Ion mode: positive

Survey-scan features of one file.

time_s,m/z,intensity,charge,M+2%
948,595.606,3.2e1,-,-
948,182.194,1.8e1,-,-
948,165.998,1.3e1,-,-
948,273.177,1.2e1,-,-
948,117.963,1.2e1,-,-
948,727.685,1.1e1,-,-
948,112.118,7.9e0,-,-
949,602.573,3.6e1,-,-
949,690.688,3.4e1,-,-
949,569.584,2.9e1,-,-
949,642.595,2.8e1,-,-
949,115.968,2.2e1,-,-
949,494.485,2.2e1,-,-
949,453.791,2.1e1,-,-
949,101.510,1.9e1,-,-
949,706.715,1.9e1,-,-
949,284.921,1.9e1,-,-
949,673.639,1.9e1,-,-
949,527.556,1.7e1,-,-
949,733.749,8.3e0,-,-
949,596.612,4.6e1,-,-
949,560.520,3.1e1,-,-
949,512.519,2.8e1,-,-
949,142.993,2.7e1,-,-
949,391.282,9.1e0,-,-
950,182.968,4.5e1,-,-
950,664.666,4.0e1,-,-
950,101.012,2.6e1,-,-
950,631.610,2.6e1,-,-
950,339.349,2.1e1,-,-
950,587.527,2.0e1,-,-
950,582.595,4.5e1,-,-
950,658.629,3.0e1,-,-
950,628.578,2.6e1,-,-
950,682.651,1.7e1,-,-
950,530.474,1.2e1,-,-
950,493.472,1.2e1,-,-
951,662.665,4.4e1,-,-
951,510.501,4.0e1,-,-
951,508.489,3.3e1,-,-
951,535.503,2.6e1,-,-
951,561.522,2.4e1,-,-
951,514.542,1.8e1,-,-
951,140.995,4.6e1,-,-
951,674.659,3.4e1,-,-
951,535.520,2.1e1,-,-
951,286.910,1.1e1,-,-
952,596.622,4.1e1,-,-
952,558.498,1.9e1,-,-
952,138.980,1.7e1,-,-
952,511.515,1.5e1,-,-
952,217.108,1.4e1,-,-
952,157.089,1.0e1,-,-
952,614.580,3.3e1,-,-
952,466.435,2.1e1,-,-
953,607.598,3.1e1,-,-
953,712.669,1.7e1,-,-
953,686.660,3.4e1,-,-
953,563.533,3.1e1,-,-
953,520.488,2.6e1,-,-
953,583.599,2.2e1,-,-
953,384.348,1.8e1,-,-
953,497.486,1.3e1,-,-
953,763.449,9.1e0,-,-
954,539.543,3.1e1,-,-
954,692.699,2.4e1,-,-
954,556.590,2.3e1,-,-
954,103.956,2.2e1,-,-
954,667.658,2.1e1,-,-
954,572.513,2.0e1,-,-
954,708.743,1.7e1,-,-
954,540.556,4.5e1,-,-
954,565.561,3.7e1,-,-
954,146.987,3.0e1,-,-
954,600.547,3.0e1,-,-
955,630.595,3.6e1,-,-
955,560.510,3.5e1,-,-
955,569.592,2.8e1,-,-
955,691.702,1.2e1,-,-
955,111.092,9.3e0,-,-
955,610.639,4.7e1,-,-
955,146.984,4.7e1,-,-
955,646.637,4.5e1,-,-
955,644.613,4.1e1,-,-
955,595.609,3.9e1,-,-
955,406.331,2.6e1,-,-
955,136.022,2.5e1,-,-
955,661.651,2.4e1,-,-
955,545.491,2.1e1,-,-
955,484.502,1.3e1,-,-
955,707.708,1.2e1,-,-
955,185.119,7.1e0,-,-
956,512.517,4.5e1,-,-
956,609.619,4.2e1,-,-
956,649.641,3.3e1,-,-
956,523.510,2.4e1,-,-
956,518.470,2.0e1,-,-
956,557.594,1.2e1,-,-
956,567.568,3.6e1,-,-
956,512.525,3.1e1,-,-
956,656.630,2.5e1,-,-
956,584.619,2.5e1,-,-
956,659.632,2.2e1,-,-
956,570.602,2.0e1,-,-
957,526.533,3.9e1,-,-
957,560.526,3.4e1,-,-
957,651.660,3.4e1,-,-
957,628.589,3.1e1,-,-
957,553.555,3.1e1,-,-
957,615.568,2.5e1,-,-
957,574.534,4.5e1,-,-
957,640.652,3.2e1,-,-
957,625.653,2.3e1,-,-
957,714.689,1.7e1,-,-
958,593.587,4.1e1,-,-
958,141.984,3.8e1,-,-
958,629.579,2.2e1,-,-
958,273.176,2.1e1,-,-
958,720.715,1.3e1,-,-
958,140.998,3.8e1,-,-
959,567.579,3.8e1,-,-
959,668.618,2.5e1,-,-
959,645.612,2.4e1,-,-
959,313.287,2.2e1,-,-
959,250.184,2.1e1,-,-
959,588.561,4.3e1,-,-
959,605.600,3.4e1,-,-
959,528.558,1.8e1,-,-
960,548.531,4.7e1,-,-
960,583.613,3.2e1,-,-
960,675.653,2.4e1,-,-
960,702.673,2.1e1,-,-
960,142.991,1.5e1,-,-
960,186.981,3.2e1,-,-
960,587.537,2.1e1,-,-
960,101.009,1.6e1,-,-
960,467.437,9.1e0,-,-
961,579.577,3.8e1,-,-
961,293.286,1.6e1,-,-
961,115.968,1.4e1,-,-
961,593.594,3.9e1,-,-
961,588.548,3.7e1,-,-
961,623.628,3.2e1,-,-
961,629.590,2.7e1,-,-
961,670.641,2.5e1,-,-
962,522.512,3.5e1,-,-
962,595.601,3.1e1,-,-
962,649.629,3.0e1,-,-
962,284.301,2.9e1,-,-
962,186.988,2.8e1,-,-
962,558.493,1.7e1,-,-
962,443.348,9.8e0,-,-
962,185.996,8.1e0,-,-
962,633.618,2.9e1,-,-
962,339.354,1.9e1,-,-
962,542.568,1.8e1,-,-
962,559.518,1.6e1,-,-
962,703.671,1.5e1,-,-
962,599.525,1.4e1,-,-
962,545.480,1.3e1,-,-
962,734.762,1.1e1,-,-
962,454.451,9.1e0,-,-
963,565.553,4.6e1,-,-
963,581.583,4.2e1,-,-
963,647.624,3.3e1,-,-
963,617.588,3.0e1,-,-
963,136.027,2.9e1,-,-
963,706.726,2.4e1,-,-
963,145.955,2.1e1,-,-
963,453.781,1.7e1,-,-
963,626.554,1.3e1,-,-
964,508.496,3.2e1,-,-
964,563.546,3.1e1,-,-
964,686.664,3.0e1,-,-
964,496.483,2.3e1,-,-
964,573.521,1.6e1,-,-
964,619.603,3.4e1,-,-
964,215.125,1.6e1,-,-
964,712.673,1.6e1,-,-
964,391.291,1.5e1,-,-
964,102.089,1.4e1,-,-
965,539.539,3.1e1,-,-
965,551.537,3.0e1,-,-
965,570.604,2.7e1,-,-
965,675.663,2.6e1,-,-
965,682.637,1.8e1,-,-
965,511.505,1.8e1,-,-
965,541.565,1.5e1,-,-
965,505.453,1.3e1,-,-
965,625.549,1.1e1,-,-
965,762.783,8.1e0,-,-
965,596.601,4.8e1,-,-
965,676.683,3.8e1,-,-
965,146.986,3.2e1,-,-
965,597.624,2.3e1,-,-
965,547.510,2.1e1,-,-
965,103.957,1.9e1,-,-
965,708.755,1.2e1,-,-
965,513.548,1.2e1,-,-
966,591.571,3.3e1,-,-
966,666.683,2.7e1,-,-
966,715.196,1.5e1,-,-
966,217.113,1.2e1,-,-
966,101.506,1.1e1,-,-
966,638.665,4.3e1,-,-
966,548.524,4.1e1,-,-
966,628.573,2.9e1,-,-
966,600.545,2.8e1,-,-
966,572.498,2.4e1,-,-
966,182.196,2.3e1,-,-
966,521.485,2.2e1,-,-
966,629.576,2.0e1,-,-
966,718.728,1.8e1,-,-
967,662.666,4.7e1,-,-
967,617.575,3.7e1,-,-
967,512.518,3.1e1,-,-
967,603.567,3.0e1,-,-
967,182.964,2.8e1,-,-
967,647.637,2.6e1,-,-
967,927.277,1.3e1,-,-
967,540.551,4.1e1,-,-
967,588.562,3.7e1,-,-
967,663.667,3.6e1,-,-
967,686.643,3.1e1,-,-
967,687.657,2.5e1,-,-
967,549.505,2.1e1,-,-
967,626.568,1.6e1,-,-
968,522.495,4.1e1,-,-
968,612.551,2.0e1,-,-
968,695.723,9.1e0,-,-
968,472.486,8.1e0,-,-
968,143.961,3.7e1,-,-
968,675.645,3.1e1,-,-
968,575.518,2.9e1,-,-
968,273.170,1.9e1,-,-
969,540.546,4.5e1,-,-
969,111.523,2.7e1,-,-
969,643.597,2.7e1,-,-
969,645.599,2.3e1,-,-
969,573.530,2.0e1,-,-
969,627.557,1.9e1,-,-
969,584.619,1.9e1,-,-
969,284.916,1.2e1,-,-
969,149.933,7.7e0,-,-
969,621.614,3.9e1,-,-
969,661.644,3.2e1,-,-
969,600.554,3.1e1,-,-
969,631.604,2.9e1,-,-
969,645.611,2.9e1,-,-
969,690.689,2.8e1,-,-
969,170.095,1.2e1,-,-
970,588.555,3.8e1,-,-
970,510.508,2.8e1,-,-
970,555.575,2.7e1,-,-
970,171.153,1.8e1,-,-
970,112.519,1.7e1,-,-
970,142.994,1.7e1,-,-
970,456.458,1.0e1,-,-
970,101.007,1.0e1,-,-
970,524.525,4.7e1,-,-
970,526.536,3.6e1,-,-
970,605.590,3.5e1,-,-
970,111.095,1.7e1,-,-
970,545.471,1.6e1,-,-
970,384.352,1.4e1,-,-
970,250.181,1.3e1,-,-
970,715.185,1.1e1,-,-
971,184.993,3.7e1,-,-
971,591.560,3.4e1,-,-
971,700.660,2.5e1,-,-
971,585.509,1.8e1,-,-
971,149.024,1.3e1,-,-
971,157.084,9.5e0,-,-
971,650.665,4.5e1,-,-
971,554.576,4.1e1,-,-
971,635.635,2.9e1,-,-
971,560.529,2.9e1,-,-
971,656.630,2.7e1,-,-
972,596.618,4.7e1,-,-
972,146.981,3.5e1,-,-
972,628.592,3.3e1,-,-
972,496.500,2.1e1,-,-
972,517.454,1.3e1,-,-
972,486.510,8.1e0,-,-
972,637.656,3.3e1,-,-
972,560.514,3.1e1,-,-
972,653.667,2.0e1,-,-
972,500.520,1.0e1,-,-
972,105.953,8.1e0,-,-
973,535.509,2.6e1,-,-
973,694.696,2.2e1,-,-
973,558.500,1.9e1,-,-
973,478.452,1.4e1,-,-
973,630.592,4.1e1,-,-
973,539.535,2.8e1,-,-
973,570.609,1.7e1,-,-
973,490.440,1.5e1,-,-
974,551.532,3.3e1,-,-
974,468.455,1.4e1,-,-
974,145.960,1.4e1,-,-
974,616.575,4.5e1,-,-
974,650.652,4.3e1,-,-
974,666.676,3.5e1,-,-
974,623.629,3.3e1,-,-
974,643.580,2.2e1,-,-
974,706.721,2.2e1,-,-
974,506.469,2.1e1,-,-
975,512.516,3.2e1,-,-
975,520.482,2.3e1,-,-
975,601.547,2.3e1,-,-
975,521.493,2.2e1,-,-
975,112.090,1.7e1,-,-
975,595.588,3.8e1,-,-
975,571.507,2.3e1,-,-
975,482.467,1.8e1,-,-
975,689.678,1.5e1,-,-
976,540.554,3.2e1,-,-
976,692.695,2.5e1,-,-
976,752.661,7.1e0,-,-
976,576.544,4.6e1,-,-
976,581.584,4.3e1,-,-
976,678.671,3.6e1,-,-
976,666.705,2.7e1,-,-
976,665.687,1.7e1,-,-
976,339.346,1.5e1,-,-
976,102.091,1.4e1,-,-
976,158.971,7.1e0,-,-
976,355.292,7.1e0,-,-
977,538.533,4.5e1,-,-
977,146.985,4.2e1,-,-
977,136.026,2.6e1,-,-
977,569.596,2.4e1,-,-
977,611.633,1.7e1,-,-
977,721.570,1.2e1,-,-
977,679.692,1.6e1,-,-
977,708.747,1.5e1,-,-
977,713.660,1.0e1,-,-
978,551.539,2.9e1,-,-
978,615.560,2.4e1,-,-
978,535.502,2.2e1,-,-
978,558.511,2.1e1,-,-
978,506.476,2.1e1,-,-
978,659.627,2.0e1,-,-
978,645.600,3.1e1,-,-
978,609.609,3.0e1,-,-
978,688.682,2.5e1,-,-
978,537.513,2.3e1,-,-
978,670.635,2.1e1,-,-
978,732.714,1.2e1,-,-
979,143.963,3.9e1,-,-
979,635.628,3.3e1,-,-
979,631.604,2.4e1,-,-
979,656.608,2.3e1,-,-
979,730.701,1.8e1,-,-
979,339.359,1.2e1,-,-
979,443.328,1.1e1,-,-
979,575.411,1.0e1,-,-
979,660.650,4.6e1,1,-
979,593.585,4.0e1,-,-
979,551.524,3.9e1,-,-
979,603.569,3.1e1,-,-
979,496.482,2.8e1,-,-
979,533.485,1.8e1,-,-
979,542.566,1.8e1,-,-
979,217.106,1.4e1,-,-
979,157.092,1.3e1,-,-
979,399.336,1.0e1,-,-
980,534.506,3.9e1,-,-
980,575.533,2.9e1,-,-
980,625.652,2.7e1,-,-
980,587.526,2.2e1,-,-
980,646.623,4.2e1,-,-
980,621.623,3.7e1,-,-
980,512.512,2.8e1,-,-
980,684.628,2.6e1,-,-
980,549.513,2.5e1,-,-
980,542.448,6.2e0,-,-
981,554.575,4.5e1,-,-
981,628.573,4.2e1,1,-
981,630.599,3.7e1,-,-
981,567.562,3.4e1,-,-
981,663.644,2.5e1,-,-
981,613.550,1.9e1,-,-
981,504.440,1.6e1,-,-
981,624.645,4.0e1,-,-
981,524.517,3.9e1,-,-
981,184.992,3.5e1,-,-
981,609.615,3.3e1,-,-
981,182.190,2.7e1,-,-
981,103.959,2.5e1,-,-
981,584.608,2.2e1,-,-
981,437.383,8.1e0,-,-
981,730.546,5.7e0,-,-
982,666.693,3.1e1,-,-
982,572.515,2.4e1,-,-
982,112.087,1.6e1,-,-
982,613.628,1.2e1,-,-
982,100.015,9.0e0,-,-
982,601.544,2.3e1,-,-
982,113.015,1.0e1,-,-
